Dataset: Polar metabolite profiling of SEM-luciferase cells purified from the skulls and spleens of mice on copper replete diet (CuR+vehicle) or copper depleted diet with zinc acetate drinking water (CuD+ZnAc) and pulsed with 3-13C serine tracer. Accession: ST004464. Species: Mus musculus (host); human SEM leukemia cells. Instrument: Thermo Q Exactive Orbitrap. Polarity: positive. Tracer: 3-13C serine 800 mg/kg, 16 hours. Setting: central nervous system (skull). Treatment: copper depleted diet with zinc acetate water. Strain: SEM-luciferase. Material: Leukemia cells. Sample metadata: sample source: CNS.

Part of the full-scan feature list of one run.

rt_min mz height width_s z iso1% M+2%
0.17 340.866 1.4e5 85 - - -
0.17 440.918 1.1e5 22 - - -
0.27 285.280 2.6e5 38 - - -
0.33 219.054 1.3e5 18 - - -
0.33 179.034 1.1e5 19 - - -
0.45 504.330 1.2e5 19 - - -
0.45 162.091 1.1e5 14 - - -
0.47 74.098 1.1e5 7 - - -
0.48 103.086 2.4e5 14 - - -
0.48 651.437 1.1e5 22 - - -
0.54 71.939 1.4e6 40 - - -
0.54 198.112 1.2e5 36 - - -
0.54 173.136 1.2e5 46 - - -
0.54 72.162 1.1e5 83 - - -
0.56 102.091 1.1e5 60 - - -
0.58 212.210 1.3e5 62 - - -
0.60 154.049 1.1e5 41 - - -
0.74 228.155 1.3e5 56 - - -
0.74 216.976 1.3e5 7 - - -
0.76 420.296 1.3e5 35 - - -
0.76 354.211 1.2e5 80 - - -
0.78 98.071 1.4e6 6 - - -
0.78 85.076 1.3e6 6 - - -
0.78 103.086 4.6e5 6 - - -
0.78 278.238 2.5e5 48 - - -
0.80 647.380 1.8e5 28 - - -
0.80 753.376 1.1e5 68 - - -
0.82 140.081 6.4e5 12 - - -
0.82 151.097 4.0e5 11 - - -
0.82 117.065 3.1e5 18 - - -
0.82 163.097 2.5e5 36 - - -
0.82 127.086 2.4e5 19 - - -
0.82 193.108 2.4e5 16 - - -
0.82 152.081 2.4e5 20 - - -
0.82 115.086 2.3e5 8 - - -
0.82 150.102 2.3e5 22 - - -
0.82 155.092 2.0e5 21 - - -
0.82 149.081 1.9e5 33 - - -
0.82 148.086 1.7e5 19 - - -
0.82 177.113 1.7e5 15 - - -
0.82 139.097 1.5e5 32 - - -
0.82 144.112 1.5e5 19 - - -
0.82 128.081 1.2e5 19 - - -
0.82 527.401 1.1e5 28 - - -
0.82 165.076 1.1e5 9 - - -
0.82 87.055 1.1e5 19 - - -
0.84 112.086 1.4e6 7 - - -
0.84 137.082 4.6e5 12 - - -
0.84 136.086 3.9e5 12 - - -
0.84 154.097 3.4e5 16 - - -
0.84 179.092 2.2e5 16 - - -
0.84 156.076 2.1e5 29 - - -
0.84 170.092 1.7e5 25 - - -
0.84 312.114 1.2e5 11 - - -
0.84 284.197 1.2e5 28 - - -
0.84 190.108 1.2e5 20 - - -
0.86 232.115 1.2e5 12 - - -
0.87 504.330 1.4e5 16 - - -
0.87 164.143 1.2e5 61 - - -
0.87 142.086 1.2e5 35 - - -
0.87 196.096 1.1e5 90 - - -
0.89 71.938 1.1e6 21 - - -
0.91 166.097 3.1e5 49 - - -
0.91 110.071 2.3e5 25 - - -
0.91 126.066 2.2e5 51 - - -
0.91 175.097 1.9e5 20 - - -
0.91 168.112 1.9e5 23 - - -
0.91 138.102 1.8e5 39 - - -
0.91 143.081 1.3e5 60 - - -
0.93 517.322 1.5e5 9 - - -
0.93 95.060 1.1e5 70 - - -
0.93 86.060 1.1e5 16 - - -
0.93 277.190 1.1e5 30 - - -
0.95 167.092 1.7e5 25 - - -
1.01 202.108 1.7e5 13 - - -
1.01 556.407 1.5e5 73 - - -
1.05 98.071 1.2e6 6 - - -
1.05 103.086 6.7e5 5 - - -
1.05 87.091 5.9e5 5 - - -
1.05 128.118 4.9e5 5 - - -
1.05 119.081 4.7e5 5 - - -
1.05 146.925 2.0e5 67 - - -
1.05 675.642 1.1e5 42 - - -
1.07 71.938 1.2e6 21 - - -
1.07 126.102 6.4e5 5 - - -
1.07 142.097 1.4e5 20 - - -
1.07 99.091 1.3e5 14 - - -
1.07 483.379 1.2e5 56 - - -
1.09 71.938 9.3e5 7 - - -
1.09 548.194 1.1e5 51 - - -
1.13 647.380 1.8e5 18 1 49 -
1.13 385.159 1.7e5 57 - - -
1.15 71.939 1.3e6 15 - - -
1.15 230.135 1.2e5 29 - - -
1.17 131.085 1.2e5 30 - - -
1.21 504.330 1.9e5 19 - - -
1.21 123.091 1.3e5 54 - - -
1.21 376.299 1.1e5 25 - - -
1.23 85.076 1.1e6 9 - - -
1.23 87.091 4.6e5 12 - - -
1.23 517.322 1.4e5 12 - - -
1.25 429.363 1.3e5 44 - - -
1.26 357.130 2.8e5 61 - - -
1.26 266.165 1.8e5 65 - - -
1.26 175.097 1.6e5 23 - - -
1.26 518.223 1.6e5 39 - - -
1.26 184.919 1.5e5 73 - - -
1.26 267.188 1.2e5 55 - - -
1.26 238.175 1.2e5 34 - - -
1.26 219.054 1.2e5 29 - - -
1.26 445.309 1.1e5 55 - - -
1.28 250.171 4.7e5 83 - - -
1.28 78.955 3.5e5 81 - - -
1.28 435.194 1.4e5 82 - - -
1.28 174.127 1.1e5 33 - - -
1.28 142.097 1.1e5 8 - - -
1.30 160.901 3.4e5 75 - - -
1.32 228.155 1.1e5 21 - - -
1.34 234.913 4.0e5 92 - - -
1.34 326.364 2.3e5 47 - - -
1.34 647.380 1.7e5 11 - - -
1.34 328.991 1.2e5 13 - - -
1.36 371.143 3.4e5 58 - - -
1.36 408.286 2.1e5 47 - - -
1.38 124.039 1.2e5 32 - - -
1.40 97.076 4.2e5 9 - - -
1.42 301.129 1.2e5 46 - - -
1.44 256.169 1.4e5 88 - - -
1.44 282.106 1.3e5 47 - - -
1.44 387.117 1.2e5 53 - - -
1.44 162.091 1.1e5 54 - - -
1.46 71.939 1.0e6 21 - - -
1.46 168.112 1.4e5 12 - - -
1.46 170.092 1.3e5 7 - - -
1.46 202.108 1.2e5 23 - - -
1.46 259.230 1.2e5 11 - - -
1.46 142.097 1.1e5 9 - - -
1.48 112.086 1.1e6 6 - - -
1.48 71.938 8.1e5 19 - - -
1.48 125.082 2.7e5 62 - - -
1.48 154.097 2.6e5 9 - - -
1.48 179.092 2.1e5 21 - - -
1.52 753.376 1.1e5 14 - - -
1.54 266.144 1.1e5 53 - - -
1.56 368.406 1.1e5 8 - - -
1.60 442.338 1.8e5 77 - - -
1.62 675.642 2.6e5 6 - - -
1.63 816.543 9.1e5 7 1 44 -
1.63 603.500 4.9e5 10 1 39 -
1.63 834.496 3.6e5 9 1 58 -
1.63 339.273 3.5e5 10 - - -
1.63 605.515 2.7e5 5 - - -
1.63 860.511 2.1e5 6 - - -
1.65 627.500 1.5e6 10 1 54 17
1.65 838.527 1.1e6 7 1 43 -
1.65 840.544 1.0e6 7 1 44 20
1.65 814.527 9.0e5 13 1 57 -
1.65 577.484 8.5e5 8 1 38 -
1.65 885.518 7.5e5 8 1 78 -
1.65 884.515 7.2e5 7 - - -
1.65 385.254 5.7e5 9 - - -
1.65 876.530 4.6e5 15 - - -
1.65 858.496 2.6e5 8 1 84 -
1.65 864.542 2.4e5 6 - - -
1.65 601.483 2.3e5 7 - - -
1.65 930.578 2.1e5 5 - - -
1.67 930.398 1.3e6 8 1 56 20
1.67 909.518 1.1e6 8 1 43 -
1.67 84.507 9.4e5 5 - - -
1.67 887.535 9.2e5 9 1 60 29
1.67 943.395 7.0e5 9 1 78 -
1.67 126.102 6.9e5 9 - - -
1.67 625.485 6.8e5 8 - - -
1.67 762.498 5.8e5 7 1 43 -
1.67 880.559 5.3e5 15 1 52 -
1.67 810.493 4.3e5 14 1 48 -
1.67 771.482 4.1e5 10 1 65 -
1.67 878.542 4.0e5 18 - - -
1.67 907.502 4.0e5 12 1 45 -
1.67 826.527 3.9e5 13 - - -
1.67 862.530 3.6e5 8 1 61 -
1.67 946.376 3.2e5 5 1 65 -
1.67 429.264 2.4e5 6 - - -
1.67 775.514 2.1e5 6 - - -
1.69 885.338 8.2e5 10 1 56 -
1.69 918.343 4.2e5 10 1 66 -
1.69 749.499 3.3e5 8 - - -
1.69 865.622 2.8e5 7 - - -
1.71 87.622 6.1e5 28 - - -
1.71 695.324 3.8e5 8 - - -
1.71 520.321 2.4e5 9 - - -
1.73 674.254 6.8e5 11 - - -
1.73 682.330 4.1e5 11 - - -
1.73 702.504 3.0e5 7 - - -
1.73 676.269 3.0e5 7 - - -
1.73 825.624 2.2e5 5 - - -
1.75 860.586 1.4e6 30 1 54 -
1.75 750.509 1.2e6 49 - - -
1.75 863.603 5.8e5 29 - - -
1.75 90.176 5.8e5 38 - - -
1.75 726.505 5.6e5 29 - - -
1.75 89.618 4.6e5 22 - - -
1.75 421.311 4.2e5 10 - - -
1.75 719.311 4.0e5 10 - - -
1.75 589.132 4.0e5 11 - - -
1.75 732.307 3.9e5 6 - - -
1.75 441.762 3.7e5 16 - - -
1.75 92.508 3.3e5 15 - - -
1.75 374.249 3.2e5 6 - - -
1.75 846.636 3.1e5 6 - - -
1.75 92.732 2.9e5 9 - - -
1.77 770.532 1.1e6 56 - - -
1.77 820.588 8.8e5 21 - - -
1.77 791.594 8.8e5 30 - - -
1.77 818.572 6.2e5 22 - - -
1.77 654.297 6.0e5 16 - - -
1.77 461.332 4.9e5 19 - - -
1.77 644.459 4.3e5 8 - - -
1.77 828.521 4.2e5 22 - - -
1.77 719.508 3.5e5 22 - - -
1.77 728.487 2.6e5 10 - - -
1.79 585.192 1.4e6 17 1 26 -
1.79 86.950 1.1e6 31 - - -
1.79 87.511 1.1e6 33 - - -
1.79 89.842 1.0e6 31 - - -
1.79 90.177 8.0e5 30 - - -
1.79 705.493 7.7e5 23 - - -
1.79 87.063 7.4e5 28 - - -
1.79 84.396 6.7e5 24 - - -
1.79 822.473 6.5e5 11 - - -
1.79 84.394 5.5e5 28 - - -
1.79 716.488 5.2e5 37 - - -
1.79 778.505 4.7e5 18 - - -
1.79 743.543 4.2e5 11 - - -
1.79 89.616 4.1e5 17 - - -
1.79 87.621 3.7e5 21 - - -
1.79 89.952 3.7e5 23 - - -
1.79 801.587 3.7e5 8 - - -
1.79 84.730 3.1e5 13 - - -
1.79 879.545 2.5e5 10 - - -
1.79 866.502 2.4e5 10 - - -
1.79 92.956 2.1e5 8 - - -
1.81 90.066 1.5e6 33 - - -
1.81 84.620 1.4e6 33 - - -
1.81 84.285 1.4e6 29 - - -
1.81 436.316 1.3e6 17 1 29 -
1.81 86.951 1.3e6 31 - - -
1.81 702.530 1.3e6 26 - - -
1.81 81.394 1.2e6 29 - - -
1.81 184.072 1.2e6 34 - - -
1.81 745.523 1.1e6 62 - - -
1.81 84.283 1.1e6 30 - - -
1.81 84.618 1.1e6 33 - - -
1.81 87.175 1.1e6 31 - - -
1.81 90.064 1.1e6 30 - - -
1.81 734.420 9.5e5 16 1 46 -
1.81 81.392 9.4e5 32 - - -
1.81 87.509 7.9e5 34 - - -
1.81 818.607 7.8e5 67 - - -
1.81 89.840 7.4e5 30 - - -
1.81 822.604 6.7e5 47 1 59 -
1.81 87.174 6.7e5 29 - - -
1.81 512.382 6.4e5 25 - - -
1.81 692.525 6.2e5 30 - - -
1.81 882.573 5.5e5 22 - - -
1.81 87.287 5.5e5 28 - - -
1.81 299.150 5.3e5 11 - - -
1.81 87.061 5.2e5 36 - - -
1.81 81.505 5.1e5 30 - - -
1.81 87.735 4.7e5 37 - - -
1.81 89.953 4.6e5 32 - - -
1.81 78.173 4.4e5 18 - - -
1.81 436.374 4.1e5 8 - - -
1.81 312.314 4.0e5 14 - - -
1.81 884.585 3.9e5 13 - - -
1.81 729.557 3.9e5 16 - - -
1.81 392.234 3.8e5 7 - - -
1.81 841.621 3.7e5 17 - - -
1.81 84.731 3.4e5 14 - - -
1.81 295.178 3.3e5 8 - - -
1.81 90.290 3.3e5 13 - - -
1.81 572.402 3.2e5 6 - - -
1.81 496.390 2.9e5 9 - - -
1.83 754.504 1.5e6 60 1 46 -
1.83 767.508 1.5e6 38 - - -
1.83 602.340 1.3e6 17 1 36 -
1.83 646.366 1.3e6 17 1 38 -
1.83 558.314 1.2e6 17 - - -
1.83 690.393 1.2e6 17 1 44 -
1.83 776.551 9.5e5 17 1 60 -
1.83 764.489 9.3e5 36 1 49 -
1.83 396.310 9.0e5 23 - - -
1.83 778.448 8.5e5 14 1 45 -
1.83 448.337 8.3e5 24 - - -
1.83 380.317 8.2e5 21 - - -
1.83 352.143 7.5e5 13 - - -
1.83 369.219 6.8e5 16 - - -
1.83 780.558 6.2e5 7 - - -
1.83 78.174 5.8e5 23 - - -
1.83 751.513 5.6e5 39 - - -
1.83 731.572 5.5e5 29 - - -
1.83 678.473 5.4e5 16 - - -
1.83 824.620 5.4e5 25 - - -
1.83 463.337 5.2e5 32 - - -
1.83 442.257 5.0e5 11 - - -
1.83 798.565 5.0e5 16 - - -
1.83 87.285 4.1e5 23 - - -
1.83 81.504 4.0e5 21 - - -
1.83 255.116 3.8e5 8 - - -
1.83 416.205 3.3e5 7 - - -
1.83 829.526 2.4e5 8 - - -
1.85 742.504 1.5e6 45 - - -
1.85 675.509 1.1e6 16 1 36 -
1.85 742.541 8.2e5 19 - - -
1.85 380.172 7.3e5 11 - - -
1.85 716.524 7.1e5 28 1 55 -
1.85 453.342 5.2e5 19 - - -
1.85 464.267 5.1e5 13 - - -
1.85 771.538 4.6e5 53 - - -
1.85 333.153 4.3e5 8 - - -
1.85 343.172 3.2e5 10 - - -
1.85 559.162 2.9e5 10 - - -
1.85 541.082 2.9e5 9 - - -
1.85 819.576 2.9e5 13 - - -
1.85 678.442 2.8e5 13 - - -
1.86 774.604 1.2e6 36 - - -
1.86 484.919 9.0e5 36 - - -
1.86 792.521 7.2e5 30 - - -
1.86 366.281 7.2e5 25 - - -
1.86 424.340 6.8e5 29 - - -
1.86 748.582 6.0e5 32 - - -
1.86 335.265 5.6e5 24 - - -
1.86 508.934 5.4e5 25 - - -
1.86 332.317 5.3e5 69 - - -
1.86 800.583 5.2e5 29 - - -
1.86 408.346 4.8e5 14 - - -
1.86 795.540 4.2e5 21 - - -
1.86 452.368 4.2e5 15 - - -
1.86 868.622 3.8e5 14 - - -
1.86 209.115 2.7e5 9 - - -
1.88 514.288 1.2e6 17 - - -
1.88 457.277 9.2e5 122 - - -
1.88 435.290 7.7e5 13 - - -
1.88 813.649 6.5e5 56 - - -
1.88 562.116 5.8e5 30 - - -
1.88 864.617 4.9e5 32 - - -
1.88 322.245 4.8e5 24 - - -
1.88 764.565 4.7e5 25 - - -
1.88 720.518 3.0e5 14 - - -
1.88 721.558 2.7e5 13 - - -
1.90 740.489 1.4e6 33 1 66 -
1.90 171.137 1.2e6 33 - - -
1.90 862.599 1.0e6 30 - - -
1.90 440.332 9.3e5 24 - - -
1.90 840.616 7.1e5 31 - - -
1.90 484.354 6.4e5 23 - - -
1.90 340.232 6.3e5 22 - - -
1.90 528.376 5.6e5 15 - - -
1.90 892.949 4.7e5 15 - - -
1.90 462.940 4.5e5 25 - - -
1.90 756.156 4.1e5 18 - - -
1.90 382.275 4.1e5 17 - - -
1.92 446.966 1.5e6 24 - - -
1.92 428.347 1.4e6 25 - - -
1.92 308.267 1.3e6 25 - - -
1.92 87.623 1.0e6 30 - - -
1.92 870.967 9.4e5 15 - - -
1.92 718.504 7.1e5 70 - - -
1.92 775.608 6.8e5 34 - - -
1.92 534.314 6.7e5 22 - - -
1.92 794.535 6.7e5 29 - - -
1.92 445.262 4.8e5 23 - - -
1.92 254.205 4.8e5 10 - - -
1.92 821.593 4.1e5 33 - - -
1.92 350.310 4.0e5 57 - - -
1.92 480.278 3.8e5 9 - - -
1.92 364.325 3.8e5 23 - - -
1.92 428.368 3.8e5 10 - - -
1.92 846.638 3.7e5 11 - - -
1.92 845.627 3.6e5 22 - - -
1.92 650.862 3.1e5 9 - - -
1.92 483.034 2.9e5 15 - - -
1.92 306.113 2.8e5 7 - - -
1.94 377.214 1.5e6 16 - - -
1.94 421.236 1.4e6 17 - - -
1.94 477.350 1.1e6 29 - - -
1.94 239.123 9.7e5 31 - - -
1.94 780.427 9.3e5 22 - - -
1.94 423.252 8.7e5 21 - - -
1.94 784.459 8.2e5 19 - - -
1.94 443.246 8.0e5 19 - - -
1.94 743.508 7.0e5 49 - - -
1.94 578.340 6.6e5 15 - - -
1.94 468.360 5.4e5 31 - - -
1.94 505.381 5.2e5 26 - - -
1.94 326.994 5.1e5 21 - - -
1.94 510.322 4.0e5 15 - - -
1.96 470.266 8.3e5 18 - - -
1.96 546.320 7.3e5 22 - - -
1.96 321.228 6.6e5 26 - - -
